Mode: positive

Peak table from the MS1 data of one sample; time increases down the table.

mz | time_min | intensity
566.510 | 4.11 | 5.3e4
677.612 | 4.11 | 5.1e4
668.609 | 4.11 | 5.0e4
559.338 | 4.11 | 5.0e4
676.595 | 4.11 | 4.0e4
353.218 | 4.11 | 3.3e4
687.427 | 4.12 | 1.0e5
570.351 | 4.12 | 8.9e4
688.033 | 4.12 | 8.7e4
581.184 | 4.12 | 8.6e4
688.621 | 4.12 | 8.5e4
574.182 | 4.12 | 7.4e4
567.684 | 4.12 | 7.2e4
575.188 | 4.12 | 7.0e4
680.818 | 4.12 | 6.6e4
177.112 | 4.12 | 6.4e4
860.275 | 4.12 | 6.3e4
688.821 | 4.12 | 6.0e4
575.682 | 4.12 | 5.4e4
567.516 | 4.12 | 4.6e4
583.841 | 4.12 | 4.6e4
309.191 | 4.12 | 4.5e4
576.526 | 4.12 | 4.4e4
684.999 | 4.12 | 4.1e4
680.401 | 4.12 | 3.9e4
494.303 | 4.12 | 3.8e4
855.025 | 4.12 | 3.7e4
584.840 | 4.12 | 3.2e4
577.688 | 4.12 | 9.7e4
700.441 | 4.12 | 9.7e4
696.836 | 4.12 | 8.5e4
701.431 | 4.12 | 8.0e4
870.041 | 4.12 | 7.9e4
859.035 | 4.12 | 7.9e4
871.533 | 4.12 | 7.6e4
697.426 | 4.12 | 7.4e4
696.232 | 4.12 | 7.4e4
705.037 | 4.12 | 6.3e4
871.280 | 4.12 | 6.1e4
697.625 | 4.12 | 5.9e4
584.528 | 4.12 | 5.9e4
590.193 | 4.12 | 5.8e4
710.237 | 4.12 | 5.5e4
133.085 | 4.12 | 5.4e4
577.856 | 4.12 | 5.1e4
604.868 | 4.12 | 5.0e4
597.365 | 4.12 | 4.9e4
706.431 | 4.12 | 4.8e4
199.125 | 4.12 | 4.7e4
588.856 | 4.12 | 4.6e4
686.217 | 4.12 | 4.2e4
695.407 | 4.12 | 3.1e4
705.440 | 4.13 | 1.0e5
584.029 | 4.13 | 1.0e5
585.028 | 4.13 | 1.0e5
595.536 | 4.13 | 9.6e4
709.245 | 4.13 | 9.5e4
221.138 | 4.13 | 8.3e4
579.362 | 4.13 | 7.9e4
582.191 | 4.13 | 7.2e4
705.641 | 4.13 | 6.8e4
706.231 | 4.13 | 6.7e4
882.536 | 4.13 | 6.5e4
881.044 | 4.13 | 6.3e4
591.865 | 4.13 | 6.1e4
585.690 | 4.13 | 5.4e4
882.288 | 4.13 | 5.3e4
575.022 | 4.13 | 4.7e4
472.288 | 4.13 | 3.1e4
597.529 | 4.13 | 3.0e4
459.284 | 4.13 | 2.8e4
714.046 | 4.13 | 1.0e5
591.047 | 4.13 | 9.9e4
714.245 | 4.13 | 9.7e4
714.443 | 4.13 | 9.0e4
597.196 | 4.13 | 8.8e4
710.434 | 4.13 | 8.6e4
718.053 | 4.13 | 8.6e4
582.357 | 4.13 | 8.3e4
596.196 | 4.13 | 7.9e4
719.237 | 4.13 | 7.2e4
243.152 | 4.13 | 7.2e4
589.697 | 4.13 | 7.2e4
265.166 | 4.13 | 7.1e4
893.543 | 4.13 | 6.9e4
892.052 | 4.13 | 6.0e4
713.842 | 4.13 | 5.6e4
715.034 | 4.13 | 4.8e4
719.042 | 4.13 | 4.7e4
595.848 | 4.13 | 4.5e4
589.531 | 4.13 | 4.5e4
695.222 | 4.13 | 3.8e4
711.420 | 4.13 | 3.7e4
899.545 | 4.13 | 3.7e4
707.435 | 4.13 | 3.5e4
287.177 | 4.13 | 3.1e4
450.275 | 4.13 | 2.9e4
718.843 | 4.14 | 1.1e5
727.649 | 4.14 | 1.0e5
605.213 | 4.14 | 9.6e4
722.847 | 4.14 | 8.9e4
723.053 | 4.14 | 8.6e4
726.856 | 4.14 | 7.8e4
592.364 | 4.14 | 7.2e4
904.550 | 4.14 | 6.9e4
597.875 | 4.14 | 6.2e4
723.252 | 4.14 | 5.9e4
560.381 | 4.14 | 5.8e4
626.882 | 4.14 | 5.4e4
903.059 | 4.14 | 5.4e4
606.543 | 4.14 | 5.4e4
722.648 | 4.14 | 5.1e4
600.037 | 4.14 | 4.9e4
727.849 | 4.14 | 4.6e4
603.364 | 4.14 | 4.6e4
715.236 | 4.14 | 4.2e4
612.040 | 4.14 | 4.1e4
736.453 | 4.14 | 1.0e5
903.309 | 4.14 | 1.0e5
914.567 | 4.14 | 9.9e4
734.860 | 4.14 | 9.8e4
914.317 | 4.14 | 9.4e4
719.438 | 4.14 | 9.2e4
606.039 | 4.14 | 8.8e4
735.661 | 4.14 | 7.4e4
731.654 | 4.14 | 7.2e4
731.856 | 4.14 | 7.0e4
604.204 | 4.14 | 7.0e4
613.214 | 4.14 | 6.4e4
904.800 | 4.14 | 5.9e4
599.870 | 4.14 | 5.8e4
612.550 | 4.14 | 5.8e4
914.064 | 4.14 | 5.1e4
542.368 | 4.14 | 4.6e4
732.057 | 4.14 | 4.5e4
735.853 | 4.15 | 1.0e5
620.882 | 4.15 | 9.3e4
610.702 | 4.15 | 7.9e4
613.376 | 4.15 | 7.9e4
740.459 | 4.15 | 7.9e4
611.709 | 4.15 | 7.4e4
617.545 | 4.15 | 7.1e4
744.465 | 4.15 | 6.1e4
740.663 | 4.15 | 5.8e4
614.379 | 4.15 | 5.7e4
619.885 | 4.15 | 5.7e4
731.452 | 4.15 | 5.0e4
628.050 | 4.15 | 4.9e4
915.555 | 4.15 | 4.9e4
619.377 | 4.15 | 4.7e4
740.863 | 4.15 | 4.4e4
621.883 | 4.15 | 4.1e4
745.456 | 4.15 | 4.1e4
604.537 | 4.15 | 3.8e4
627.868 | 4.15 | 3.7e4
530.757 | 4.15 | 3.7e4
627.390 | 4.15 | 1.1e5
634.895 | 4.15 | 9.8e4
925.574 | 4.15 | 9.1e4
744.659 | 4.15 | 9.0e4
620.716 | 4.15 | 8.5e4
743.664 | 4.15 | 8.5e4
925.323 | 4.15 | 8.4e4
936.330 | 4.15 | 8.3e4
745.257 | 4.15 | 8.1e4
936.578 | 4.15 | 8.0e4
627.222 | 4.15 | 7.7e4
754.063 | 4.15 | 7.0e4
626.383 | 4.15 | 6.9e4
621.717 | 4.15 | 6.4e4
619.213 | 4.15 | 6.4e4
625.214 | 4.15 | 6.1e4
618.209 | 4.15 | 5.8e4
634.561 | 4.15 | 5.0e4
925.070 | 4.15 | 4.9e4
749.466 | 4.15 | 4.9e4
926.562 | 4.15 | 4.7e4
544.189 | 4.15 | 4.7e4
937.819 | 4.15 | 4.6e4
620.568 | 4.15 | 4.4e4
534.618 | 4.15 | 4.3e4
749.264 | 4.15 | 4.2e4
626.547 | 4.15 | 4.2e4
628.554 | 4.15 | 4.1e4
543.769 | 4.15 | 4.0e4
936.077 | 4.15 | 4.0e4
537.904 | 4.15 | 3.8e4
537.334 | 4.15 | 3.6e4
530.900 | 4.15 | 3.1e4
753.662 | 4.16 | 1.1e5
628.219 | 4.16 | 1.0e5
761.877 | 4.16 | 9.5e4
638.074 | 4.16 | 9.1e4
753.466 | 4.16 | 8.5e4
752.470 | 4.16 | 8.2e4
543.625 | 4.16 | 7.5e4
543.483 | 4.16 | 6.0e4
762.271 | 4.16 | 5.9e4
550.479 | 4.16 | 5.8e4
632.717 | 4.16 | 5.8e4
753.271 | 4.16 | 5.4e4
629.056 | 4.16 | 5.2e4
937.569 | 4.16 | 5.2e4
758.468 | 4.16 | 5.0e4
534.760 | 4.16 | 4.7e4
537.190 | 4.16 | 4.5e4
542.920 | 4.16 | 4.3e4
754.460 | 4.16 | 4.2e4
542.774 | 4.16 | 3.8e4
541.336 | 4.16 | 3.3e4
547.627 | 4.16 | 3.1e4
948.091 | 4.16 | 3.1e4
762.471 | 4.16 | 1.0e5
642.234 | 4.16 | 9.7e4
637.402 | 4.16 | 9.6e4
635.725 | 4.16 | 9.2e4
762.669 | 4.16 | 9.2e4
771.472 | 4.16 | 8.5e4
549.773 | 4.16 | 7.9e4
556.205 | 4.16 | 7.3e4
947.587 | 4.16 | 7.3e4
947.335 | 4.16 | 7.3e4
643.729 | 4.16 | 7.1e4
635.553 | 4.16 | 6.9e4
771.074 | 4.16 | 6.8e4
761.277 | 4.16 | 6.5e4
762.867 | 4.16 | 6.4e4
771.674 | 4.16 | 6.3e4
762.079 | 4.16 | 6.0e4
641.227 | 4.16 | 5.8e4
556.913 | 4.16 | 5.7e4
553.773 | 4.16 | 5.6e4
550.623 | 4.16 | 5.6e4
633.723 | 4.16 | 5.2e4
948.577 | 4.16 | 4.7e4
547.479 | 4.16 | 4.6e4
640.222 | 4.16 | 4.6e4
636.388 | 4.16 | 4.5e4
758.071 | 4.16 | 4.3e4
550.057 | 4.16 | 4.2e4
959.583 | 4.16 | 4.1e4
550.768 | 4.16 | 4.1e4
552.923 | 4.16 | 4.0e4
549.070 | 4.16 | 3.9e4
779.288 | 4.17 | 1.0e5
644.739 | 4.17 | 1.0e5
770.685 | 4.17 | 8.7e4
771.276 | 4.17 | 8.5e4
556.062 | 4.17 | 8.4e4
562.495 | 4.17 | 8.4e4
562.351 | 4.17 | 8.2e4
656.909 | 4.17 | 7.7e4
645.406 | 4.17 | 7.5e4
958.595 | 4.17 | 7.2e4
958.344 | 4.17 | 7.1e4
780.280 | 4.17 | 6.9e4
649.404 | 4.17 | 6.8e4
779.488 | 4.17 | 6.8e4
562.637 | 4.17 | 6.6e4
555.917 | 4.17 | 6.6e4
553.626 | 4.17 | 6.3e4
549.625 | 4.17 | 6.2e4
780.476 | 4.17 | 6.1e4
549.914 | 4.17 | 6.1e4
643.061 | 4.17 | 6.1e4
969.598 | 4.17 | 6.0e4
642.892 | 4.17 | 6.0e4
770.084 | 4.17 | 5.8e4
653.572 | 4.17 | 5.6e4
556.346 | 4.17 | 5.6e4
562.207 | 4.17 | 5.5e4
563.058 | 4.17 | 5.3e4
559.919 | 4.17 | 4.9e4
556.627 | 4.17 | 4.8e4
562.921 | 4.17 | 4.8e4
649.236 | 4.17 | 4.7e4
555.499 | 4.17 | 4.6e4
555.355 | 4.17 | 4.4e4
555.639 | 4.17 | 4.3e4
560.062 | 4.17 | 4.2e4
557.627 | 4.17 | 4.2e4
959.832 | 4.17 | 4.1e4
779.688 | 4.17 | 4.0e4
770.883 | 4.17 | 4.0e4
562.780 | 4.17 | 3.9e4
970.589 | 4.17 | 3.8e4
557.057 | 4.17 | 3.4e4
555.782 | 4.17 | 3.4e4
647.378 | 4.17 | 3.3e4
958.091 | 4.17 | 3.3e4
648.232 | 4.17 | 3.1e4
648.893 | 4.17 | 3.1e4
568.784 | 4.17 | 9.8e4
652.743 | 4.17 | 8.7e4
779.085 | 4.17 | 8.4e4
787.892 | 4.17 | 7.9e4
652.082 | 4.17 | 7.7e4
540.349 | 4.17 | 7.6e4
780.077 | 4.17 | 7.5e4
660.088 | 4.17 | 7.1e4
659.413 | 4.17 | 7.1e4
656.742 | 4.17 | 7.0e4
650.234 | 4.17 | 6.5e4
561.788 | 4.17 | 6.5e4
569.493 | 4.17 | 6.2e4
568.497 | 4.17 | 6.2e4
969.349 | 4.17 | 6.0e4
788.293 | 4.17 | 6.0e4
561.643 | 4.17 | 5.9e4
789.083 | 4.17 | 5.9e4
522.341 | 4.17 | 5.1e4
779.881 | 4.17 | 5.1e4
716.453 | 4.17 | 4.8e4
563.204 | 4.17 | 4.6e4
778.885 | 4.17 | 4.5e4
660.909 | 4.17 | 4.4e4
563.770 | 4.17 | 4.4e4
788.686 | 4.17 | 4.4e4
654.728 | 4.17 | 4.2e4
559.775 | 4.17 | 4.1e4
560.628 | 4.17 | 3.9e4
565.644 | 4.17 | 3.9e4
569.069 | 4.17 | 3.8e4
772.269 | 4.17 | 3.7e4
553.486 | 4.17 | 3.6e4
563.626 | 4.17 | 3.5e4
970.841 | 4.17 | 3.5e4
656.229 | 4.17 | 3.4e4
568.640 | 4.18 | 1.1e5
574.929 | 4.18 | 9.5e4
575.074 | 4.18 | 9.1e4
661.243 | 4.18 | 9.1e4
788.092 | 4.18 | 8.8e4
575.784 | 4.18 | 8.1e4
574.789 | 4.18 | 7.8e4
567.934 | 4.18 | 7.2e4
796.897 | 4.18 | 6.9e4
666.752 | 4.18 | 6.7e4
788.882 | 4.18 | 6.5e4
575.215 | 4.18 | 6.1e4
568.928 | 4.18 | 6.1e4
574.222 | 4.18 | 6.0e4
797.890 | 4.18 | 5.9e4
568.077 | 4.18 | 5.9e4
991.611 | 4.18 | 5.8e4
980.606 | 4.18 | 5.8e4
667.419 | 4.18 | 5.7e4
574.367 | 4.18 | 5.6e4
664.080 | 4.18 | 5.3e4
657.736 | 4.18 | 5.2e4
980.354 | 4.18 | 5.1e4
561.932 | 4.18 | 5.0e4
797.098 | 4.18 | 5.0e4
572.495 | 4.18 | 5.0e4
568.219 | 4.18 | 4.9e4
574.510 | 4.18 | 4.8e4
571.787 | 4.18 | 4.7e4
571.936 | 4.18 | 4.5e4
569.633 | 4.18 | 4.2e4
566.351 | 4.18 | 4.1e4
566.207 | 4.18 | 4.1e4
789.282 | 4.18 | 4.1e4
661.570 | 4.18 | 4.1e4
567.789 | 4.18 | 4.0e4
655.737 | 4.18 | 3.8e4
657.076 | 4.18 | 3.8e4
572.785 | 4.18 | 3.7e4
665.075 | 4.18 | 3.7e4
658.737 | 4.18 | 3.7e4
981.595 | 4.18 | 3.6e4
787.691 | 4.18 | 3.6e4
565.786 | 4.18 | 3.5e4
992.852 | 4.18 | 3.4e4
981.845 | 4.18 | 3.3e4
797.300 | 4.18 | 3.3e4
796.496 | 4.18 | 3.3e4
664.908 | 4.18 | 3.3e4
788.493 | 4.18 | 3.2e4
738.434 | 4.18 | 3.0e4
980.104 | 4.18 | 2.7e4
675.249 | 4.18 | 1.0e5
675.083 | 4.18 | 9.6e4
581.220 | 4.18 | 8.5e4
580.513 | 4.18 | 7.5e4
581.506 | 4.18 | 6.9e4
580.654 | 4.18 | 6.9e4
796.697 | 4.18 | 6.6e4
575.640 | 4.18 | 6.4e4
805.705 | 4.18 | 6.2e4
664.248 | 4.18 | 6.0e4
578.789 | 4.18 | 6.0e4
805.500 | 4.18 | 5.9e4
675.912 | 4.18 | 5.7e4
581.790 | 4.18 | 5.7e4
582.073 | 4.18 | 5.6e4
797.689 | 4.18 | 5.5e4
991.359 | 4.18 | 5.0e4
805.906 | 4.18 | 4.7e4
581.647 | 4.18 | 4.6e4
806.493 | 4.18 | 4.6e4
